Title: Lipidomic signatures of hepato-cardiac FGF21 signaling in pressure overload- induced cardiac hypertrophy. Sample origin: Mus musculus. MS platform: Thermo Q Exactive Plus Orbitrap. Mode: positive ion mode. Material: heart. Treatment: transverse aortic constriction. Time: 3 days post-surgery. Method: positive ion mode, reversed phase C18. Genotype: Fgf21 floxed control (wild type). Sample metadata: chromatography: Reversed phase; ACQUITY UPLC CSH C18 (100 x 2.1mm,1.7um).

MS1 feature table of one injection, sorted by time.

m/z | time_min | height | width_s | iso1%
783.625 | 11.26 | 4.8e5 | 17 | 19
790.574 | 11.26 | 4.4e5 | 23 | -
865.678 | 11.26 | 1.0e5 | 14 | 73
879.693 | 11.26 | 7.2e4 | 12 | -
871.670 | 11.26 | 7.1e4 | 12 | -
800.556 | 11.28 | 5.7e5 | 25 | 51
863.616 | 11.28 | 5.7e5 | 14 | 33
797.593 | 11.28 | 4.1e5 | 15 | 50
920.684 | 11.28 | 4.0e5 | 12 | 58
576.571 | 11.28 | 2.1e5 | 18 | 45
804.552 | 11.28 | 1.3e5 | 16 | 56
906.667 | 11.28 | 7.3e4 | 11 | -
885.616 | 11.29 | 2.0e5 | 18 | -
818.693 | 11.29 | 1.0e5 | 14 | -
486.407 | 11.29 | 9.8e4 | 9 | -
705.563 | 11.31 | 1.6e5 | 20 | -
782.121 | 11.31 | 7.5e4 | 12 | -
822.538 | 11.31 | 7.0e4 | 20 | -
791.577 | 11.32 | 2.3e5 | 20 | -
805.629 | 11.32 | 9.0e4 | 20 | -
775.629 | 11.35 | 8.9e4 | 20 | -
918.686 | 11.35 | 8.8e4 | 10 | -
804.590 | 11.36 | 1.7e5 | 23 | -
849.604 | 11.36 | 8.3e4 | 18 | -
704.560 | 11.38 | 3.6e5 | 21 | -
830.675 | 11.38 | 8.9e4 | 18 | 61
798.637 | 11.40 | 2.1e5 | 33 | 65
724.609 | 11.41 | 1.5e5 | 17 | 50
805.593 | 11.41 | 8.6e4 | 20 | -
794.604 | 11.43 | 2.0e5 | 33 | 55
783.101 | 11.44 | 8.4e4 | 9 | 73
895.711 | 11.46 | 1.1e5 | 14 | 38
820.654 | 11.47 | 1.2e6 | 17 | 53
821.588 | 11.47 | 1.5e5 | 25 | -
842.541 | 11.47 | 7.1e4 | 8 | -
852.570 | 11.48 | 1.4e5 | 13 | 42
639.496 | 11.48 | 1.1e5 | 9 | 55
721.508 | 11.48 | 9.5e4 | 24 | -
634.541 | 11.50 | 5.0e5 | 10 | 43
806.637 | 11.50 | 1.8e5 | 19 | -
869.560 | 11.50 | 1.7e5 | 13 | 48
195.123 | 11.50 | 1.5e5 | 11 | -
211.193 | 11.50 | 6.7e4 | 21 | -
865.651 | 11.56 | 5.5e5 | 17 | -
786.585 | 11.57 | 1.7e5 | 14 | -
798.090 | 11.57 | 1.1e5 | 8 | -
184.073 | 11.59 | 8.2e5 | 3 | -
866.654 | 11.59 | 1.7e5 | 18 | -
662.457 | 11.59 | 6.7e4 | 12 | -
768.577 | 11.61 | 1.5e5 | 10 | 49
787.588 | 11.61 | 1.0e5 | 13 | -
677.716 | 11.61 | 7.4e4 | 12 | -
876.648 | 11.61 | 7.1e4 | 13 | -
822.122 | 11.63 | 7.3e4 | 12 | -
1490.151 | 11.64 | 8.6e4 | 12 | 107
195.122 | 11.66 | 1.6e5 | 6 | -
849.622 | 11.66 | 1.1e5 | 15 | -
833.650 | 11.68 | 1.2e6 | 13 | 48
660.556 | 11.68 | 7.0e5 | 15 | -
750.542 | 11.68 | 4.8e5 | 13 | 40
914.663 | 11.68 | 1.3e5 | 14 | 67
815.660 | 11.68 | 9.6e4 | 8 | -
758.606 | 11.69 | 1.9e5 | 18 | -
572.400 | 11.69 | 1.6e5 | 13 | 100
195.138 | 11.69 | 8.7e4 | 179 | -
688.588 | 11.69 | 8.0e4 | 15 | -
542.884 | 11.69 | 7.3e4 | 14 | -
665.512 | 11.69 | 6.9e4 | 11 | -
754.575 | 11.71 | 1.6e6 | 13 | 46
850.631 | 11.71 | 4.7e5 | 15 | 54
587.540 | 11.71 | 7.3e4 | 8 | -
858.095 | 11.72 | 1.3e5 | 15 | 121
184.073 | 11.74 | 1.5e6 | 8 | 6
758.570 | 11.74 | 5.9e5 | 17 | 46
832.652 | 11.74 | 3.6e5 | 25 | -
178.159 | 11.74 | 1.7e5 | 180 | -
742.611 | 11.74 | 9.9e4 | 21 | -
799.606 | 11.74 | 9.2e4 | 17 | -
828.575 | 11.74 | 7.6e4 | 34 | -
502.374 | 11.74 | 6.9e4 | 84 | -
661.559 | 11.75 | 3.2e5 | 15 | -
846.652 | 11.75 | 2.7e5 | 24 | 48
573.068 | 11.75 | 9.8e4 | 14 | -
1203.923 | 11.75 | 7.9e4 | 12 | -
807.632 | 11.77 | 1.2e6 | 18 | -
792.627 | 11.77 | 5.7e5 | 22 | 14
767.580 | 11.78 | 7.7e4 | 16 | -
823.607 | 11.80 | 1.1e5 | 18 | -
809.115 | 11.80 | 1.1e5 | 15 | 77
905.693 | 11.80 | 7.8e4 | 19 | -
817.575 | 11.80 | 7.5e4 | 8 | -
786.642 | 11.81 | 1.3e6 | 13 | 47
848.675 | 11.81 | 3.5e5 | 29 | 26
827.575 | 11.81 | 2.6e5 | 32 | -
921.725 | 11.81 | 1.8e5 | 29 | -
1204.904 | 11.81 | 1.4e5 | 12 | 88
735.609 | 11.81 | 1.1e5 | 21 | -
197.278 | 11.81 | 9.3e4 | 13 | -
891.538 | 11.81 | 9.3e4 | 36 | -
1202.920 | 11.81 | 8.7e4 | 15 | 119
